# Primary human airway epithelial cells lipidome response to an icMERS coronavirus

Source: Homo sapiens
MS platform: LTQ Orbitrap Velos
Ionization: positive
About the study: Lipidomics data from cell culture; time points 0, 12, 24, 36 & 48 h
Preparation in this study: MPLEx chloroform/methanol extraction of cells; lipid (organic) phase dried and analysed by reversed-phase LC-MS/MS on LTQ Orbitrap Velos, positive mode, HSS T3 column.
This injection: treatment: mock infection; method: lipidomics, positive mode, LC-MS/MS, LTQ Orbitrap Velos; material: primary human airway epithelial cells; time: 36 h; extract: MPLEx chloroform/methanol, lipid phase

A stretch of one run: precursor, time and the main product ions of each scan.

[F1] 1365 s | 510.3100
**20-100%** 369.291 367.308 368.326
**5-20%** 492.375 184.048
**0-5%** 493.369

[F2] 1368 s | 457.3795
**20-100%** 439.341 401.290
**5-20%** 337.179 440.362 399.334 335.269 425.376 398.322 193.176 219.196 421.496 411.334 379.342 353.320

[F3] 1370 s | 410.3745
**20-100%** 392.328 352.339 374.253 393.263
**5-20%** 369.150 365.231 350.373 353.145 288.262 364.281 309.287 290.243 333.208 354.246

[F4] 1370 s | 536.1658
**20-100%** 299.062 149.045 281.052 344.977 167.056
**5-20%** 415.037 359.029 221.085 223.064 239.095 225.043 417.858 341.018
**0-5%** 326.966

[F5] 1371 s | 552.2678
**20-100%** 552.268 441.238 506.262 167.980
**5-20%** 184.074 484.280 185.991 463.220 509.224
**0-5%** 185.077 90.977

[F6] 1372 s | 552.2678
**20-100%** 506.385 534.437 484.364 441.320
**5-20%** 507.341 535.414 494.506 184.101 367.384 509.342
**0-5%** 517.493

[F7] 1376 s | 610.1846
**20-100%** 355.070 285.010 299.062 221.085 239.095
**5-20%** 149.045 281.052 400.985 418.996 415.037 167.056 344.977

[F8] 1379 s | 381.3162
**20-100%** 363.350
**5-20%** 259.184 345.362 245.224 335.359 325.337 283.297
**0-5%** 149.058

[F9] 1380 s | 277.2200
**20-100%** 203.175 259.203
**5-20%** 165.094 277.222 175.111 151.122 135.081 193.242 221.213 137.109 149.059 235.156
**0-5%** 155.096

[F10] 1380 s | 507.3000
**20-100%** 366.308
**5-20%** 365.306 488.949 184.074 117.070

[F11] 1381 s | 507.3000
**20-100%** 366.339 489.337
**5-20%** 365.364 447.335 490.341
**0-5%** 313.358

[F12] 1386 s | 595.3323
**20-100%** 578.138
**5-20%** 457.329 105.034 117.070 184.073 193.100 301.272 502.392 544.629 550.415 91.055 180.845 123.041 511.369

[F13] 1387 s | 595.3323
**20-100%** 578.219 577.360 586.641 537.312 535.466
**5-20%** 559.347 519.493 539.324 563.384 534.338 521.452 395.093 391.318 507.665

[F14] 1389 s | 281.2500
**20-100%** 263.213 235.230 245.202
**5-20%** 264.203 207.216 197.114 151.144 169.163 211.139 137.140 225.130 165.154 179.158 123.148

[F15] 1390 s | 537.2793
**20-100%** 400.263 521.209 296.155 399.261 520.424 295.165
**5-20%** 505.123 418.246 193.067 298.173 314.165 297.156 322.161 313.171

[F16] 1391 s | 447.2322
**20-100%** 429.240 309.172 253.112 325.156 327.158
**5-20%** 431.106 193.066 307.166 353.207 430.211 235.119 117.016 411.241 205.065

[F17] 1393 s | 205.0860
**20-100%** 149.032 135.086 187.173 177.163
**5-20%** 163.110 109.143 147.144 199.066 121.063

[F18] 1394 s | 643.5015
**20-100%** 445.317 643.502 531.377 489.379 557.442 377.254
**5-20%** 475.315 140.107 501.379 402.263
**0-5%** 514.386 378.262

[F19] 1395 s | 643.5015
**20-100%** 531.452
**5-20%** 557.513 445.393
**0-5%** 378.301 613.540 625.468

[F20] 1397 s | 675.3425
**20-100%** 184.073 105.034
**5-20%** 675.337 615.541 221.096
**0-5%** 185.078

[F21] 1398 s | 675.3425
**20-100%** 657.504 615.555 221.105 562.479 351.083 183.948 539.424 225.061 658.485 617.561 656.569
**5-20%** 563.591 223.035 639.340

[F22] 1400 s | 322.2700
**20-100%** 322.270
**5-20%** 304.219
**0-5%** 294.344 209.143 305.218 303.339 266.260 252.286 219.197 262.070 220.226 244.246 205.254 286.258

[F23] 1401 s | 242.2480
**20-100%** 224.121 225.243 200.111
**5-20%** 206.193 156.155 154.093 123.838 214.242 196.151 166.091 122.096 225.884 170.034 172.034

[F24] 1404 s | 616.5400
**20-100%** 503.487 504.450 476.487 502.535
**5-20%** 477.487 461.475 475.516

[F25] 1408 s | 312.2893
**20-100%** 294.273 280.315
**5-20%** 234.186 276.315
**0-5%** 253.253 281.241 279.254

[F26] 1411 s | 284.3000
**20-100%** 266.305 254.320 267.256
**5-20%** 248.303 265.309 224.204

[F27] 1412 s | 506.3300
**20-100%** 365.296 488.315
**0-5%** 365.950

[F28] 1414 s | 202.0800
**20-100%** 184.152 141.079 184.983
**5-20%** 142.101 160.040 143.114
**0-5%** 140.117

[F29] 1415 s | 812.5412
**20-100%** 725.614 605.658 207.961 627.712 714.784
**5-20%** 184.136 795.566 645.688 794.438 454.390
**0-5%** 753.746

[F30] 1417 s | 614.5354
**20-100%** 502.481 475.447
**5-20%** 460.446 503.430 501.515
